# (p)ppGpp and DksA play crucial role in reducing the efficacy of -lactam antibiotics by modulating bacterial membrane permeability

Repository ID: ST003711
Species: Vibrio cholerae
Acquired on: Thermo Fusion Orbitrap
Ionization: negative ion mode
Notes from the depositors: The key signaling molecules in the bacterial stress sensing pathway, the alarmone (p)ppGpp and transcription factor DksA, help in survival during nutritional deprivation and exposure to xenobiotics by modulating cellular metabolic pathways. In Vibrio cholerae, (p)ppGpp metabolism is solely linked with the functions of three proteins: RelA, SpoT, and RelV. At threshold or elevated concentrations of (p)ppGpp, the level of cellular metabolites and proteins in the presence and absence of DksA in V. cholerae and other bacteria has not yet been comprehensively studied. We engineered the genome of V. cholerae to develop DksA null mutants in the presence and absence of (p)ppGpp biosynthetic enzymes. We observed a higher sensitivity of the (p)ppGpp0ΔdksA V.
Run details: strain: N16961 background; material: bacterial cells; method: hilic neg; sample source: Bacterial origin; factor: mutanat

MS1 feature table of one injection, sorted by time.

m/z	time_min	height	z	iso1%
238.911	8.05	2.2e4	-	-
336.888	8.05	1.8e4	-	-
294.961	8.05	1.7e4	-	-
78.959	8.05	1.7e4	-	-
516.868	8.05	1.0e4	-	-
312.843	8.05	7.9e3	-	-
518.865	8.05	6.9e3	-	-
400.868	8.05	6.4e3	-	-
136.991	8.05	5.1e3	-	-
143.071	8.08	2.8e4	-	-
196.900	8.08	5.9e3	-	-
298.932	8.11	1.0e4	-	-
396.909	8.11	8.0e3	-	-
354.917	8.11	7.4e3	-	-
474.858	8.11	7.0e3	-	-
328.875	8.11	6.8e3	-	-
540.829	8.11	6.5e3	-	-
276.950	8.11	6.0e3	-	-
436.920	8.11	5.0e3	-	-
212.874	8.14	1.1e4	-	-
232.976	8.14	8.4e3	-	-
375.249	8.14	6.1e3	-	-
214.866	8.14	5.9e3	-	-
213.186	8.14	5.6e3	-	-
230.898	8.14	5.1e3	-	-
314.898	8.14	5.1e3	-	-
127.076	8.14	4.9e3	-	-
580.848	8.14	4.9e3	-	-
492.824	8.17	6.8e3	-	-
473.218	8.20	9.2e3	-	-
128.959	8.20	5.1e3	-	-
414.850	8.20	5.0e3	-	-
92.928	8.23	4.1e4	-	-
157.123	8.23	2.8e4	-	-
474.941	8.23	9.1e3	-	-
380.225	8.23	5.1e3	-	-
596.879	8.23	5.0e3	-	-
141.092	8.23	5.0e3	-	-
98.967	8.26	4.8e4	-	-
278.929	8.26	4.2e4	-	-
458.910	8.26	1.1e4	-	-
387.276	8.26	7.5e3	-	-
99.009	8.26	7.4e3	-	-
191.020	8.26	6.1e3	-	-
535.085	8.26	5.9e3	-	-
330.872	8.26	5.2e3	-	-
280.909	8.26	5.1e3	-	-
159.114	8.29	1.6e4	-	-
154.928	8.29	9.9e3	-	-
180.840	8.29	8.8e3	-	-
508.798	8.29	6.6e3	-	-
130.087	8.31	4.7e4	-	-
101.024	8.31	4.0e4	-	-
392.854	8.31	8.4e3	-	-
556.887	8.31	7.9e3	-	-
616.843	8.31	5.5e3	-	-
135.031	8.31	5.4e3	-	-
434.865	8.34	1.1e4	-	-
614.845	8.34	1.0e4	-	-
171.006	8.34	8.2e3	-	-
390.295	8.34	7.0e3	-	-
282.252	8.34	6.4e3	-	-
412.818	8.34	5.7e3	-	-
236.919	8.37	2.1e4	-	-
416.899	8.37	1.2e4	-	-
294.877	8.37	9.4e3	-	-
436.862	8.37	7.1e3	-	-
194.906	8.37	5.6e3	-	-
556.803	8.37	5.2e3	-	-
494.886	8.40	6.7e3	-	-
134.865	8.40	5.5e3	-	-
470.842	8.40	5.4e3	-	-
318.864	8.43	8.5e3	-	-
169.875	8.43	7.9e3	-	-
572.835	8.43	7.1e3	-	-
127.040	8.43	5.6e3	-	-
187.010	8.43	5.5e3	-	-
590.802	8.43	5.2e3	-	-
498.845	8.46	6.3e3	-	-
452.894	8.46	5.5e3	-	-
127.076	8.46	5.1e3	-	-
89.024	8.49	4.8e4	-	-
108.902	8.49	2.7e4	-	-
203.057	8.49	1.8e4	-	-
246.050	8.49	6.4e3	-	-
410.820	8.49	5.4e3	-	-
185.091	8.49	5.1e3	-	-
227.101	8.52	3.3e4	-	-
92.928	8.52	2.8e4	-	-
165.019	8.52	2.4e4	-	-
243.075	8.52	2.4e4	-	-
374.245	8.52	2.3e4	-	-
219.031	8.52	8.5e3	-	-
230.076	8.52	6.8e3	-	-
113.061	8.52	5.6e3	-	-
173.118	8.52	5.5e3	-	-
227.983	8.52	5.5e3	-	-
115.040	8.55	3.2e4	-	-
178.843	8.55	1.5e4	-	-
514.876	8.55	6.1e3	-	-
144.066	8.55	5.8e3	-	-
166.994	8.55	5.4e3	-	-
264.914	8.55	5.2e3	-	-
115.004	8.58	1.3e4	-	-
161.045	8.58	1.1e4	-	-
329.040	8.58	7.8e3	-	-
510.795	8.58	6.3e3	-	-
369.059	8.58	5.8e3	-	-
215.033	8.58	5.1e3	-	-
144.111	8.61	3.2e4	-	-
255.108	8.61	3.2e4	-	-
271.082	8.61	3.1e4	-	-
247.037	8.61	1.6e4	-	-
156.078	8.61	5.9e3	-	-
210.932	8.61	5.5e3	-	-
249.034	8.61	5.1e3	-	-
111.009	8.61	5.1e3	-	-
352.997	8.61	5.0e3	-	-
231.063	8.64	1.5e4	-	-
146.046	8.64	8.8e3	-	-
233.060	8.64	7.4e3	-	-
220.887	8.64	6.5e3	-	-
209.081	8.64	6.3e3	-	-
353.085	8.64	6.3e3	-	-
338.989	8.64	5.7e3	-	-
345.014	8.64	5.2e3	-	-
510.860	8.67	6.9e3	-	-
654.864	8.73	5.5e3	-	-
406.949	8.73	5.0e3	-	-
532.842	8.76	1.1e4	-	-
450.896	8.76	9.9e3	-	-
378.886	8.76	7.5e3	-	-
118.969	8.79	4.1e4	-	-
144.111	8.79	3.3e4	-	-
176.843	8.79	1.6e4	-	-
314.841	8.79	5.9e3	-	-
444.823	8.79	5.0e3	-	-
98.967	8.82	5.2e4	-	-
314.906	8.82	9.9e3	-	-
89.024	8.85	4.8e4	-	-
108.902	8.88	3.5e4	-	-
606.776	8.88	6.3e3	-	-
568.819	8.88	5.9e3	-	-
158.970	8.90	2.6e4	-	-
170.902	8.90	9.9e3	-	-
230.840	8.90	9.8e3	-	-
165.041	8.90	8.3e3	-	-
330.872	8.90	5.9e3	-	-
202.960	8.93	5.3e3	-	-
98.967	8.99	5.1e4	-	-
89.024	8.99	4.9e4	-	-
241.181	8.99	5.2e3	-	-
257.240	8.99	5.1e3	-	-
320.997	8.99	5.0e3	-	-
194.947	9.02	1.6e4	-	-
368.893	9.02	1.6e4	-	-
114.056	9.02	9.3e3	-	-
534.840	9.02	6.7e3	-	-
328.817	9.05	1.1e4	-	-
490.832	9.08	6.5e3	-	-
476.882	9.08	5.8e3	-	-
85.029	9.11	6.0e3	-	-
290.861	9.17	7.9e3	-	-
164.021	9.17	5.2e3	-	-
134.047	9.20	4.4e4	-	-
354.859	9.20	1.2e4	-	-
178.840	9.23	1.1e4	-	-
115.040	9.26	3.3e4	-	-
254.885	9.26	2.8e4	-	-
269.249	9.26	6.1e3	-	-
384.784	9.26	5.1e3	-	-
346.928	9.26	5.0e3	-	-
158.970	9.29	2.9e4	-	-
330.815	9.29	9.2e3	-	-
180.840	9.29	8.7e3	-	-
98.967	9.32	5.0e4	-	-
392.797	9.32	6.0e3	-	-
130.957	9.32	5.4e3	-	-
572.777	9.35	5.4e3	-	-
232.837	9.38	6.7e3	-	-
256.882	9.41	1.1e4	-	-
280.927	9.41	7.4e3	-	-
227.983	9.41	5.8e3	-	-
134.944	9.41	5.1e3	-	-
134.047	9.44	3.7e4	-	-
326.111	9.44	6.4e3	-	-
428.857	9.44	6.4e3	-	-
157.123	9.47	2.9e4	-	-
344.849	9.47	8.8e3	-	-
410.827	9.47	5.0e3	-	-
158.082	9.50	5.1e3	-	-
221.067	9.53	6.0e3	-	-
426.852	9.53	5.2e3	-	-
127.076	9.53	5.1e3	-	-
232.979	9.53	5.0e3	-	-
264.914	9.55	5.0e3	-	-
89.024	9.58	5.0e4	-	-
108.902	9.58	3.9e4	-	-
354.841	9.58	5.6e3	-	-
134.047	9.61	4.2e4	-	-
